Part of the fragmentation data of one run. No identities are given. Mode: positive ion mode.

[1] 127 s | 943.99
mass | 197.33 | 789.91 | 853.77 | 943.99
abundance | 8 | 10 | 8 | 100

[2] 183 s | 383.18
mass | 198.02 | 201.69 | 231.13 | 235.14 | 242.65 | 263.41 | 285.93 | 286.13 | 305.21 | 317.19 | 338.21 | 345.04 | 356.29 | 383.18
abundance | 6 | 7 | 5 | 6 | 5 | 6 | 6 | 6 | 6 | 7 | 6 | 6 | 6 | 100

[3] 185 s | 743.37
mass | 383.18 | 384.18 | 385.19 | 401.19 | 402.19 | 743.37
abundance | 100 | 27 | 6 | 34 | 6 | 19

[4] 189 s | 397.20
mass | 78.71 | 107.33 | 112.74 | 120.24 | 175.15 | 201.94 | 253.05 | 257.10 | 261.09 | 293.09 | 352.18 | 395.32 | 397.13 | 397.20
abundance | 4 | 4 | 4 | 4 | 5 | 4 | 4 | 4 | 4 | 5 | 6 | 4 | 4 | 100

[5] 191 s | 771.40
mass | 107.35 | 154.67 | 339.34 | 382.90 | 394.19 | 397.20 | 397.34 | 398.20 | 412.05 | 415.21 | 416.21 | 436.92 | 602.14 | 771.41
abundance | 7 | 7 | 7 | 7 | 8 | 100 | 8 | 31 | 6 | 32 | 21 | 6 | 6 | 24

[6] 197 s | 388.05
mass | 132.09 | 183.57 | 243.39 | 243.82 | 245.31 | 315.16 | 337.39 | 340.02 | 345.43 | 346.00 | 359.84 | 366.09 | 388.05 | 388.13
abundance | 3 | 3 | 2 | 2 | 3 | 3 | 2 | 2 | 2 | 3 | 2 | 2 | 100 | 2

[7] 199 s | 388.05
mass | 67.99 | 68.41 | 117.06 | 198.85 | 219.27 | 234.85 | 256.98 | 289.38 | 291.18 | 305.71 | 354.81 | 371.20 | 387.98 | 388.05
abundance | 1 | 2 | 1 | 1 | 1 | 1 | 4 | 1 | 1 | 1 | 1 | 1 | 3 | 100

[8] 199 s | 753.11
mass | 388.05 | 389.05 | 390.04 | 391.05 | 406.06
abundance | 100 | 21 | 30 | 7 | 4

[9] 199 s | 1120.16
mass | 388.05 | 389.05 | 390.04 | 391.05 | 406.06 | 753.10 | 754.11 | 755.11 | 756.11
abundance | 100 | 19 | 33 | 5 | 5 | 20 | 9 | 21 | 9

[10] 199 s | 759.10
mass | 118.31 | 160.11 | 177.12 | 185.24 | 217.08 | 321.24 | 365.25 | 388.05 | 389.05 | 390.05 | 391.05 | 392.04 | 408.06 | 516.29
abundance | 9 | 11 | 10 | 11 | 9 | 8 | 11 | 53 | 33 | 100 | 51 | 34 | 8 | 8

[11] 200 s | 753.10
mass | 218.11 | 388.05 | 388.19 | 389.05 | 390.04 | 391.05 | 392.72 | 406.06 | 407.22
abundance | 4 | 100 | 4 | 19 | 55 | 6 | 4 | 6 | 5

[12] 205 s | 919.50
mass | 150.98 | 151.07 | 217.79 | 316.21 | 322.10 | 423.19 | 677.96 | 789.98 | 816.42 | 817.43 | 819.45 | 887.50 | 888.51 | 919.50
abundance | 30 | 60 | 37 | 30 | 33 | 35 | 43 | 40 | 31 | 37 | 38 | 80 | 100 | 94

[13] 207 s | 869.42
mass | 107.97 | 597.27 | 624.26 | 697.32 | 698.31 | 710.30 | 725.39 | 766.37 | 777.39 | 784.40 | 809.41 | 810.41 | 811.42 | 869.43
abundance | 10 | 18 | 13 | 13 | 18 | 10 | 13 | 10 | 21 | 11 | 42 | 25 | 16 | 100

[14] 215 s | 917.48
mass | 135.00 | 161.95 | 180.81 | 329.98 | 375.87 | 431.17 | 565.96 | 709.53 | 711.21 | 789.98 | 815.42 | 847.45 | 885.48 | 917.50
abundance | 34 | 36 | 35 | 34 | 35 | 39 | 40 | 35 | 34 | 51 | 100 | 35 | 65 | 84

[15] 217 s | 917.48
mass | 157.09 | 379.15 | 446.79 | 503.37 | 616.33 | 677.97 | 755.40 | 789.99 | 814.03 | 815.42 | 816.42 | 847.44 | 885.46 | 917.49
abundance | 39 | 49 | 45 | 38 | 38 | 46 | 44 | 40 | 35 | 46 | 51 | 55 | 48 | 100

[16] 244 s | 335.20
mass | 106.00 | 114.93 | 118.72 | 131.44 | 143.81 | 151.00 | 204.75 | 217.78 | 252.20 | 263.01 | 279.77 | 333.15 | 333.21 | 335.19
abundance | 3 | 4 | 4 | 3 | 3 | 4 | 3 | 4 | 4 | 4 | 4 | 9 | 4 | 100

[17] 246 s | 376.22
mass | 335.20 | 336.20 | 353.21 | 354.21
abundance | 100 | 23 | 27 | 5

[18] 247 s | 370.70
mass | 125.21 | 185.14 | 187.15 | 227.18 | 248.12 | 296.20 | 313.21 | 314.21 | 335.20 | 341.20 | 358.21 | 361.71 | 362.35 | 362.70
abundance | 11 | 12 | 9 | 9 | 9 | 9 | 100 | 21 | 9 | 9 | 9 | 9 | 11 | 9

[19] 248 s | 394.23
mass | 120.30 | 169.01 | 193.42 | 262.02 | 284.88 | 313.22 | 335.20 | 336.20 | 337.19 | 337.92 | 353.21 | 354.22 | 359.20 | 372.19
abundance | 8 | 8 | 7 | 7 | 8 | 8 | 100 | 16 | 11 | 7 | 32 | 13 | 8 | 7

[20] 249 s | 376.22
mass | 65.59 | 70.78 | 78.71 | 160.75 | 189.26 | 212.97 | 256.39 | 335.09 | 335.12 | 335.20 | 336.20 | 352.69 | 353.21 | 354.20
abundance | 5 | 5 | 5 | 5 | 5 | 6 | 6 | 5 | 7 | 100 | 23 | 5 | 31 | 7

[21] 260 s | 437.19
mass | 95.08 | 141.96 | 160.42 | 160.69 | 172.98 | 206.70 | 283.90 | 284.95 | 337.19 | 356.26 | 429.46 | 434.21 | 437.19 | 437.40
abundance | 4 | 3 | 4 | 4 | 3 | 4 | 4 | 3 | 3 | 3 | 3 | 3 | 100 | 3

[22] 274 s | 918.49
mass | 92.16 | 107.96 | 158.96 | 331.22 | 561.45 | 573.41 | 677.98 | 679.73 | 748.73 | 762.01 | 789.97 | 790.01 | 817.53 | 847.47
abundance | 78 | 83 | 85 | 100 | 75 | 83 | 75 | 69 | 69 | 76 | 71 | 71 | 64 | 71

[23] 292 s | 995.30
mass | 441.16 | 442.17 | 443.17 | 577.14 | 578.14
abundance | 100 | 24 | 6 | 48 | 9

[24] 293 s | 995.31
mass | 441.16 | 442.16 | 443.16 | 577.14 | 578.14 | 579.14
abundance | 100 | 18 | 11 | 59 | 21 | 6

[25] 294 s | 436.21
mass | 168.08 | 255.09 | 284.07 | 301.08 | 302.08 | 343.13 | 344.13 | 345.14 | 359.06 | 359.13 | 360.12 | 379.11 | 400.63 | 417.11
abundance | 15 | 29 | 31 | 86 | 14 | 100 | 15 | 23 | 11 | 15 | 14 | 11 | 11 | 14

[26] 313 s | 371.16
mass | 226.06 | 226.08 | 239.08 | 253.10 | 254.09 | 254.10 | 268.09 | 270.08 | 284.09 | 295.15 | 312.15 | 315.11 | 326.14 | 371.16
abundance | 9 | 10 | 18 | 18 | 27 | 25 | 10 | 56 | 23 | 12 | 12 | 16 | 21 | 100

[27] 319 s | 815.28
mass | 74.90 | 158.96 | 326.56 | 342.57 | 364.91 | 406.94 | 427.13 | 428.13 | 428.28 | 429.13 | 474.71 | 477.94 | 699.75 | 815.49
abundance | 10 | 9 | 10 | 8 | 8 | 8 | 100 | 29 | 9 | 25 | 8 | 9 | 10 | 9

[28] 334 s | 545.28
mass | 123.08 | 137.81 | 168.09 | 173.05 | 227.60 | 235.15 | 256.63 | 273.15 | 295.13 | 296.13 | 431.09 | 498.49 | 499.48 | 543.35
abundance | 9 | 7 | 8 | 8 | 9 | 7 | 9 | 16 | 100 | 18 | 13 | 8 | 11 | 8

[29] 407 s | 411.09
mass | 88.23 | 221.44 | 226.60 | 267.84 | 268.23 | 296.28 | 301.14 | 339.77 | 371.16 | 387.18 | 402.04 | 406.63 | 411.09 | 411.15
abundance | 6 | 7 | 5 | 5 | 6 | 5 | 6 | 7 | 15 | 6 | 7 | 6 | 100 | 6

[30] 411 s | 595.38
mass | 107.97 | 109.22 | 173.15 | 240.99 | 301.13 | 336.68 | 361.21 | 386.94 | 462.49 | 474.32 | 541.32 | 595.24 | 595.38 | 595.47
abundance | 6 | 9 | 7 | 8 | 6 | 7 | 7 | 7 | 7 | 7 | 7 | 7 | 100 | 8

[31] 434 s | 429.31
mass | 131.96 | 158.96 | 176.97 | 205.37 | 226.95 | 311.29 | 316.80 | 324.88 | 340.97 | 427.29 | 429.04 | 429.32 | 429.42
abundance | 9 | 15 | 9 | 8 | 9 | 7 | 8 | 10 | 7 | 7 | 8 | 100 | 9

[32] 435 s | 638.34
mass | 148.10 | 166.12 | 167.13 | 210.17 | 220.94 | 226.95 | 230.55 | 342.20 | 413.25 | 422.23 | 493.42 | 570.35 | 638.34 | 638.41
abundance | 18 | 19 | 11 | 10 | 9 | 9 | 8 | 10 | 9 | 17 | 9 | 9 | 100 | 11

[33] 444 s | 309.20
mass | 96.24 | 118.11 | 141.68 | 150.06 | 186.66 | 189.58 | 240.72 | 261.25 | 289.20 | 303.09 | 307.15 | 307.18 | 309.13 | 309.20
abundance | 5 | 5 | 5 | 5 | 6 | 6 | 6 | 7 | 6 | 6 | 5 | 7 | 12 | 100

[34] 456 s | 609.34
mass | 135.00 | 158.96 | 177.12 | 226.95 | 379.72 | 419.13 | 480.53 | 497.71 | 523.23 | 560.88 | 577.88 | 606.39 | 609.34 | 609.54
abundance | 7 | 5 | 5 | 7 | 6 | 5 | 5 | 5 | 5 | 6 | 7 | 5 | 100 | 5

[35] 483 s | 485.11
mass | 178.61 | 214.97 | 243.15 | 256.56 | 288.93 | 327.26 | 330.09 | 401.91 | 425.89 | 428.23 | 469.85 | 482.81 | 485.11 | 485.24
abundance | 4 | 4 | 3 | 3 | 3 | 4 | 3 | 3 | 4 | 3 | 3 | 4 | 100 | 3

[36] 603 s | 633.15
mass | 105.06 | 111.73 | 158.96 | 226.95 | 259.91 | 281.66 | 362.93 | 427.88 | 463.21 | 508.74 | 522.41 | 554.37 | 633.15 | 633.42
abundance | 7 | 8 | 16 | 24 | 9 | 7 | 17 | 6 | 7 | 7 | 7 | 7 | 100 | 11

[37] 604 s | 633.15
mass | 128.96 | 158.96 | 199.18 | 226.95 | 264.17 | 294.94 | 362.92 | 430.91 | 498.89 | 598.40 | 631.44 | 633.06 | 633.15 | 633.42
abundance | 7 | 9 | 6 | 13 | 6 | 15 | 11 | 15 | 9 | 8 | 6 | 6 | 100 | 11

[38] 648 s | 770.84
mass | 111.51 | 158.96 | 216.92 | 226.95 | 294.93 | 308.17 | 362.92 | 430.92 | 431.91 | 498.39 | 498.89 | 566.88 | 634.88 | 702.86
abundance | 10 | 43 | 9 | 100 | 26 | 10 | 30 | 28 | 18 | 10 | 28 | 14 | 20 | 13

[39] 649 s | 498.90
mass | 107.46 | 158.96 | 226.95 | 227.95 | 228.95 | 294.94 | 295.95 | 301.05 | 362.93 | 386.88 | 393.35 | 428.22 | 430.91 | 496.32
abundance | 7 | 22 | 100 | 9 | 7 | 31 | 6 | 6 | 10 | 7 | 7 | 7 | 7 | 8

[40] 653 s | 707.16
mass | 142.32 | 158.96 | 226.95 | 227.96 | 243.94 | 263.06 | 362.92 | 430.91 | 436.88 | 498.90 | 547.36 | 705.47 | 705.51 | 707.17
abundance | 10 | 21 | 26 | 17 | 11 | 11 | 11 | 16 | 10 | 16 | 10 | 14 | 12 | 100

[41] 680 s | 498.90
mass | 123.83 | 137.96 | 146.04 | 158.96 | 175.95 | 226.87 | 226.95 | 294.94 | 362.93 | 430.91 | 456.85 | 496.33 | 496.62 | 496.83
abundance | 5 | 5 | 7 | 21 | 5 | 6 | 100 | 19 | 21 | 8 | 5 | 5 | 6 | 5

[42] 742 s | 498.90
mass | 158.96 | 164.75 | 170.20 | 192.78 | 226.88 | 226.95 | 294.94 | 362.92 | 363.93 | 429.00 | 430.91 | 455.13 | 467.28 | 496.34
abundance | 38 | 5 | 4 | 4 | 4 | 100 | 15 | 19 | 8 | 4 | 5 | 5 | 4 | 4

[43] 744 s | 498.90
mass | 114.49 | 139.55 | 158.96 | 201.27 | 207.84 | 212.64 | 226.95 | 227.95 | 294.94 | 333.50 | 362.93 | 430.90 | 496.57 | 496.83
abundance | 5 | 6 | 26 | 6 | 6 | 6 | 100 | 13 | 28 | 6 | 20 | 9 | 8 | 6

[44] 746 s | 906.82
mass | 158.96 | 226.95 | 227.97 | 270.98 | 294.94 | 362.92 | 430.91 | 498.90 | 566.89 | 634.88 | 702.87 | 770.84 | 838.85 | 906.82
abundance | 18 | 100 | 8 | 8 | 11 | 26 | 16 | 16 | 22 | 34 | 20 | 17 | 12 | 8

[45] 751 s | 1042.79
mass | 158.97 | 226.95 | 294.94 | 362.93 | 430.91 | 498.90 | 566.88 | 702.86 | 770.85 | 838.84 | 906.83 | 907.86 | 974.81 | 1008.81
abundance | 17 | 100 | 20 | 74 | 39 | 21 | 14 | 22 | 26 | 23 | 41 | 18 | 16 | 12

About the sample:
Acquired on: maXis
Preparation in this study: Compounds in DMSO at 10 mM, pooled from plate wells, analysed by LC-MS/MS on a maXis qTOF.
Extract: DMSO
Run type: standard
Material: pooled drug library compounds in DMSO
Title: FDA(Selleckchemicals) NIHcollectionIandII
